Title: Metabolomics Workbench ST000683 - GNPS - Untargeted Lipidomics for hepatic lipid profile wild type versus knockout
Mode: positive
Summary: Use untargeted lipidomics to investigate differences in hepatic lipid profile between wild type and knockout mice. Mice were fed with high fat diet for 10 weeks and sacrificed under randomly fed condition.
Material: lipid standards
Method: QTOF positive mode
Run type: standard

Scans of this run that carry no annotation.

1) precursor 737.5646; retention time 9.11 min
strong (>30%): 737.5676
medium (5-30%): 579.5341 702.5760
weak (<5%): 74.0981 179.0018 179.9997 431.2860 432.2863 677.5050 684.5687 719.5854 720.5250 720.5884

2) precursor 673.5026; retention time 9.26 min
strong (>30%): 638.6140
medium (5-30%): 358.3389
weak (<5%): 639.6236 640.6241

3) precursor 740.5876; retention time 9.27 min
strong (>30%): 680.6201 740.5870
medium (5-30%): 681.6321 682.6287
weak (<5%): 82.9441 319.2536 360.3487 460.3742 680.6686 682.6562 722.5760 722.6265 722.7430

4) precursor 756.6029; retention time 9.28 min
strong (>30%): 696.5858 756.6051
medium (5-30%): 337.2408
weak (<5%): 397.2934

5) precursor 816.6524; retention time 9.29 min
strong (>30%): 756.6052
medium (5-30%): 337.2419 696.5854 757.6162 816.6560

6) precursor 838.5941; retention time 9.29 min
strong (>30%): 778.5884
medium (5-30%): 419.2467 761.5067 773.5353 791.5568
weak (<5%): 680.6302

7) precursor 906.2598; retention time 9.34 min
strong (>30%): 906.2601
medium (5-30%): 341.0183 355.0702 429.0887
weak (<5%): 207.0317 221.0839 266.9987 281.0509 295.1037 415.0365 503.1079 889.2333

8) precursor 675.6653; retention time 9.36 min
strong (>30%): 640.6289
medium (5-30%): 360.3525 675.6670

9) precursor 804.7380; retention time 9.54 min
strong (>30%): 413.2674 414.2687 804.7269
medium (5-30%): 223.0624 266.9987 281.0496 341.0182 355.0699 371.0992 372.0995 429.0919 445.1178 500.6933 501.7036 612.8823 689.6381 744.4609 744.6208

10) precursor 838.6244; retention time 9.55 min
strong (>30%): 761.5070 838.6218
medium (5-30%): 565.4823 773.5367 791.5504
weak (<5%): 521.2597 523.4742 537.4546 549.2858 551.5072 803.5850 821.6140 821.7372

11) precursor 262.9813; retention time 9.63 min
strong (>30%): 132.1381 143.0543 203.1112 262.9789
medium (5-30%): 82.9976 86.0989 101.0081 101.9497 104.9923 142.9753 143.0148 143.0368 162.0065 203.0058 203.0297 203.0767 222.0718 246.1357

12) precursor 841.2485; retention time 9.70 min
strong (>30%): 281.0518 341.0182 355.0701 371.1020 429.0886 445.1189 841.2469
medium (5-30%): 207.0320 223.0644 266.9985 297.0837 356.0704 372.1025 430.0856 446.1219 503.1078 764.5095 776.5446

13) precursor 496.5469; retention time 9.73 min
strong (>30%): 414.2719 479.5196
medium (5-30%): 414.2954 479.3907 496.5528

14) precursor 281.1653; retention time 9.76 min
strong (>30%): 149.0229 150.0261 151.0282
medium (5-30%): 206.0874 207.0911 281.1655
weak (<5%): 121.0282

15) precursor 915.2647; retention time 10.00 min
strong (>30%): 281.0487 355.0694 371.1007 429.0864 445.1193 915.2600
medium (5-30%): 207.0302 223.0622 266.9995 297.0821 341.0191 356.0671 372.1084 430.0869 446.1211 503.1071 519.1450
weak (<5%): 282.0521

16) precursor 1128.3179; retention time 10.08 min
strong (>30%): 1128.3156
medium (5-30%): 355.0698 429.0875
weak (<5%): 207.0315 221.0831 266.9975 281.0502 295.1021 341.0167 369.1212 415.0361 503.1060 577.1249 651.1444 1111.2902

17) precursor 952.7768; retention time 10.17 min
strong (>30%): 355.0688 371.1003 621.2922 845.5373 875.5934 905.6402 935.6802
medium (5-30%): 341.0200 356.0800 372.1085 429.0887 445.1117 845.5985 851.7116 863.5396 887.6251 893.6089 935.8407

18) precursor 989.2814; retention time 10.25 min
strong (>30%): 281.0489 355.0708 371.1025 429.0903 445.1170 989.2774
medium (5-30%): 223.0582 266.9969 282.0563 297.0861 341.0198 356.0687 372.1149 430.0824 503.1000 904.7217 904.7642 929.5335

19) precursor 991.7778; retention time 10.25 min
strong (>30%): 991.7823
medium (5-30%): 355.0742 357.0674 371.0997 372.1093 373.1020 431.0919
weak (<5%): 297.0830 341.0132 343.0150 356.0786 429.0806 431.0750 445.1232 447.1173 910.5390 931.6650 973.8046

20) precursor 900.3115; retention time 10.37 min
strong (>30%): 601.5188 612.8794 900.3116
medium (5-30%): 578.5195 579.5254 595.8505 596.8558 597.8625 603.5370 611.8785 613.8924 883.7707
weak (<5%): 577.5048 594.8639 599.4993 600.5157 626.5326 627.5170

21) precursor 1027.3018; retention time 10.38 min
strong (>30%): 1027.2891
medium (5-30%): 127.0964 281.0504 355.0678 371.1027 372.1040 429.0932 430.0887 613.9006 853.7211 921.2824 921.3116 923.3280 925.3349 926.3221 974.2473 974.2952 997.8048

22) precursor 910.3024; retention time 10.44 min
strong (>30%): 910.3028
medium (5-30%): 605.8397 606.8466 607.8542 608.8573 609.8658 610.8752 611.8737
weak (<5%): 604.8344 612.8855 613.8889

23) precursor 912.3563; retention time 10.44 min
strong (>30%): 607.8545 608.8612 609.8670 610.8731 611.8801 612.8865
medium (5-30%): 606.8434 613.8896

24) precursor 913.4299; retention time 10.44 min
strong (>30%): 608.8601 609.8666 610.8725 611.8787 612.8854
medium (5-30%): 607.8543 613.8897

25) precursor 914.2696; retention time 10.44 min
strong (>30%): 609.8663 610.8730 611.8787 612.8857
medium (5-30%): 608.8599 613.8916

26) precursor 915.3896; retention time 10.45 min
strong (>30%): 610.8719 611.8786 612.8847 613.8912
medium (5-30%): 609.8665 614.8942

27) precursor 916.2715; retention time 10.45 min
strong (>30%): 611.8789 612.8853 613.8923
medium (5-30%): 610.8742 614.8970

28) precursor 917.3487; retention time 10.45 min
strong (>30%): 612.8846 613.8908 917.3443
medium (5-30%): 611.8800 614.8968

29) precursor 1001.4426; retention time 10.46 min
strong (>30%): 102.1276 919.2809
medium (5-30%): 100.1150 101.1093 103.0881 916.2662 916.2859 919.2151 919.3620 920.6078 957.2763
weak (<5%): 615.9016 920.6870

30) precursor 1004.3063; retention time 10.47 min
strong (>30%): 922.2990 1004.2986
medium (5-30%): 919.2844

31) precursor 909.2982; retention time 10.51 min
strong (>30%): 909.2933
medium (5-30%): 604.8353 605.8405 606.8467 607.8564 608.8606 609.8675 610.8738
weak (<5%): 579.5309 580.5364 603.8310 611.8788 612.8878

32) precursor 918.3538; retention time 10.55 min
strong (>30%): 613.8914 918.3515
medium (5-30%): 612.8859 614.8971

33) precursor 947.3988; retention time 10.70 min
strong (>30%): 947.3898
medium (5-30%): 610.8737 611.8822 642.9302 643.9393 644.9405
weak (<5%): 612.8875 613.8804 641.9247 645.9362 645.9633 887.1558 887.5444 887.6774 929.9182

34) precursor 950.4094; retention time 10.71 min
strong (>30%): 645.9438 950.4079
medium (5-30%): 613.8913
weak (<5%): 614.8953 644.9388 646.9488

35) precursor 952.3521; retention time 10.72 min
strong (>30%): 952.3465
medium (5-30%): 615.9000 621.2874 645.9482 646.9512 647.9537 845.5258 845.5555
weak (<5%): 613.8708 614.8816 614.9059 651.5574 875.5742 887.6445 905.6114 905.6517 917.8290 935.6907

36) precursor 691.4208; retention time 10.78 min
strong (>30%): 301.1399 413.2655 691.4166

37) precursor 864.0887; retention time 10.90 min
strong (>30%): 579.5221 579.5474 592.5314 828.8315 846.8425
medium (5-30%): 327.2834 563.4984 576.4932 744.6291 800.7965 800.8365
weak (<5%): 478.5143 563.5201

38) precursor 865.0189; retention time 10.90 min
strong (>30%): 579.5347
medium (5-30%): 563.4999 565.5309 577.5194 591.5302 593.5627 829.8351 847.8328
weak (<5%): 579.4828

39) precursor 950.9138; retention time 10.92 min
strong (>30%): 950.9034
medium (5-30%): 102.1281
weak (<5%): 579.5148 579.5421 873.7642

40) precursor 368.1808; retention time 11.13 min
strong (>30%): 88.1128 89.1161
medium (5-30%): 90.1193 199.9657 323.3130

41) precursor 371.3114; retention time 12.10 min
strong (>30%): 59.0621 111.0439 129.0533 179.0924 197.0981 241.1824 268.9803 284.9488
medium (5-30%): 88.1146 102.1283 197.1126 201.1593 219.0824 259.1913 266.9922 268.2617 285.1650 354.3669

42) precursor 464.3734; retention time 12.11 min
strong (>30%): 74.0980 464.3748
medium (5-30%): 343.0205 447.1168
weak (<5%): 88.1135 149.0232 219.0833 301.1540 404.0203 429.0846 431.0955 447.3129 447.3861

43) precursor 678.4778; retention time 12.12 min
strong (>30%): 678.4781
medium (5-30%): 580.5369 661.4480
weak (<5%): 133.0895 177.1125 209.1138 219.0809 229.0807 291.2332 301.1418 335.2806 540.7779 573.3876 574.8668 576.3029 643.4223 660.6461 661.6834
